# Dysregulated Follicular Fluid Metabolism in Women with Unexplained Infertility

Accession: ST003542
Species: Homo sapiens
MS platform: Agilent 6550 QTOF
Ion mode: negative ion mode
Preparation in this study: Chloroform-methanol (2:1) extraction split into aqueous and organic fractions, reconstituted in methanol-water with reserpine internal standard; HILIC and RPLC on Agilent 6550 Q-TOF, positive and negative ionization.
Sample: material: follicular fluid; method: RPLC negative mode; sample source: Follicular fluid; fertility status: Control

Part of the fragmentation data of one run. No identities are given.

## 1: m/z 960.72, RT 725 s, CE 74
m/e	Abund
134.98	4
143.89	5
152.99	16
154.00	7
221.09	4
231.20	4
239.23	18
259.24	7
279.23	100
280.21	8
280.23	26
281.24	21
285.22	5
303.22	66
304.23	26
305.23	7
355.98	4
375.22	10

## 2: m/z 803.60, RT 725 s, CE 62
m/e	Abund
168.04	100
169.04	6
224.06	4
255.23	42
256.23	6
279.22	15
280.23	10
281.24	49
282.25	14
283.25	9
317.51	3

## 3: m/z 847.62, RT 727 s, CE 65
m/e	Abund
168.04	100
169.04	6
283.26	8
284.26	2
305.24	6
307.25	7

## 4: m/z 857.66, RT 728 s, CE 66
m/e	Abund
122.98	2
168.04	100
169.03	3
169.04	9
241.00	3
255.23	3
279.22	7
281.24	3
283.24	6
283.26	8
284.26	2
305.22	2
305.24	5
306.21	2
306.24	3
307.23	3
307.26	6
797.64	2

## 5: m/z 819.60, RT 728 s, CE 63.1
m/e	Abund
168.04	100
169.04	3
279.23	43
280.23	8
281.24	17
282.24	3
283.26	24
307.26	2

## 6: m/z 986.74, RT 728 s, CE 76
m/e	Abund
134.98	9
152.99	27
163.07	8
239.20	12
239.24	19
259.23	10
267.26	14
279.23	53
280.22	10
281.24	15
303.22	100
304.23	27
305.24	17
330.23	8
331.25	18
375.22	10
401.24	10
403.25	8

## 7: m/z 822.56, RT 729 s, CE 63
m/e	Abund
168.04	100
169.04	12
224.06	7
255.22	3
279.23	34
280.18	3
280.22	10
281.24	62
282.24	9
283.26	41
284.26	9
285.27	4
309.27	4

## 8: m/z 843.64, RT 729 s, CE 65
m/e	Abund
168.04	100
169.04	3
224.06	2
283.26	11
303.22	4
305.24	10

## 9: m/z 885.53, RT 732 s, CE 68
m/e	Abund
102.95	14
152.99	32
168.04	5
223.00	14
241.00	61
242.01	7
259.01	4
260.24	3
279.22	7
281.23	4
282.99	3
283.26	100
284.21	3
284.26	21
303.22	29
304.23	5
305.24	12
306.24	3

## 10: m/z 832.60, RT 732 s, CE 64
m/e	Abund
152.99	3
168.04	100
169.04	8
241.00	2
255.21	3
255.23	4
279.22	4
280.23	3
281.24	38
282.24	7
283.25	12
284.26	5
309.28	2

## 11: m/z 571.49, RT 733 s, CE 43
m/e	Abund
164.98	46
170.98	100
180.97	83
201.00	43
271.01	50
277.00	50
286.98	52
297.22	54
298.98	41
336.98	38
344.97	42
380.97	45
384.96	46
390.99	39
414.96	49
426.96	43
445.90	55
474.99	44

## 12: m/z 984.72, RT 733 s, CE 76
m/e	Abund
134.98	4
152.99	22
205.18	4
205.19	5
239.22	10
255.22	5
259.24	18
265.25	9
279.23	26
280.23	4
281.24	8
285.22	4
303.22	100
304.23	10
329.20	4
331.25	8
375.20	7
375.22	7

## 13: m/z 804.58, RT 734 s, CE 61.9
m/e	Abund
168.04	100
169.04	5
170.04	3
224.07	4
255.18	4
255.22	38
256.23	9
279.22	10
280.23	3
281.24	34
282.25	9
283.25	8
463.97	2
744.59	2
757.55	3

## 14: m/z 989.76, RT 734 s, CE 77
m/e	Abund
152.99	24
163.01	12
267.26	20
268.27	16
279.22	100
280.20	11
280.23	32
281.24	67
282.24	17
303.22	61
304.17	12
304.22	25
305.24	18
306.24	19
331.26	25
332.26	28
403.26	12
404.25	23

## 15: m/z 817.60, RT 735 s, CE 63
m/e	Abund
168.04	100
169.04	2
255.22	2
279.22	21
280.23	2
281.24	2
283.26	8
305.24	2

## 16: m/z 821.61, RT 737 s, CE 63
m/e	Abund
168.04	100
169.04	4
279.23	7
280.23	4
281.24	10
283.26	8
284.26	4
771.63	2

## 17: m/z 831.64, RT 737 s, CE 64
m/e	Abund
168.04	100
169.04	5
255.23	3
279.22	6
280.23	3
281.24	13
283.26	5
284.26	2

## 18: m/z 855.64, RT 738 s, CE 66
m/e	Abund
168.04	100
169.04	3
283.26	2
305.24	3
307.25	2

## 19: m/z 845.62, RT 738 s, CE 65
m/e	Abund
168.04	100
169.04	4
283.26	2
305.24	2

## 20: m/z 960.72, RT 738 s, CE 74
m/e	Abund
136.99	4
147.07	4
152.99	14
177.08	4
239.23	14
240.24	6
255.22	7
259.24	7
261.21	4
279.22	100
280.23	8
281.24	33
303.22	42
304.23	16
305.24	7
375.22	7
378.24	4
542.03	4

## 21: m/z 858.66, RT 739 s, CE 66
m/e	Abund
134.18	3
152.99	2
168.04	100
169.04	7
241.00	3
279.22	9
283.25	5
307.26	5

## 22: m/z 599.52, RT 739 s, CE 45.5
m/e	Abund
162.04	59
173.00	45
178.98	48
262.98	53
266.98	100
295.99	38
327.99	46
328.94	49
335.93	41
340.95	47
352.98	38
363.99	37
376.97	36
379.99	36
390.96	46
403.98	39
415.97	39
562.98	58

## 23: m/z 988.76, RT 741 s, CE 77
m/e	Abund
112.99	9
152.99	24
239.23	10
259.23	17
267.26	18
279.20	31
279.23	81
280.22	14
281.24	30
282.24	16
287.32	13
303.22	100
304.23	25
305.22	16
305.24	16
331.26	21
332.26	18
375.22	15

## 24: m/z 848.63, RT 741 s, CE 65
m/e	Abund
168.04	100
169.04	9
170.04	2

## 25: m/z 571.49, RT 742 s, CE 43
m/e	Abund
170.96	60
179.09	66
182.99	63
184.97	84
186.98	66
206.92	75
220.99	80
234.00	60
254.97	100
285.01	69
287.97	74
308.97	76
316.95	58
344.97	54
348.98	73
390.95	96
414.95	77
452.97	71

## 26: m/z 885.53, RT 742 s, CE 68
m/e	Abund
102.95	9
134.98	4
152.99	32
168.04	12
222.99	9
241.01	69
242.01	4
245.37	4
259.02	6
259.23	5
279.23	14
283.26	100
284.26	21
303.22	35
304.21	8
304.23	8
305.23	20
315.01	7

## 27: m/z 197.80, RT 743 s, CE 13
m/e	Abund
104.99	2
105.01	3
110.97	3
130.89	5
132.00	3
132.98	4
152.99	4
160.84	20
162.83	100
164.83	44
170.98	4
197.80	18

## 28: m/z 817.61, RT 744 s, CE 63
m/e	Abund
168.04	100
279.23	10
283.25	3

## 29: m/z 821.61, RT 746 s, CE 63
m/e	Abund
168.04	100
169.04	4
279.23	4
281.24	4

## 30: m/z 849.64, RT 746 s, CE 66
m/e	Abund
168.04	100
169.04	4
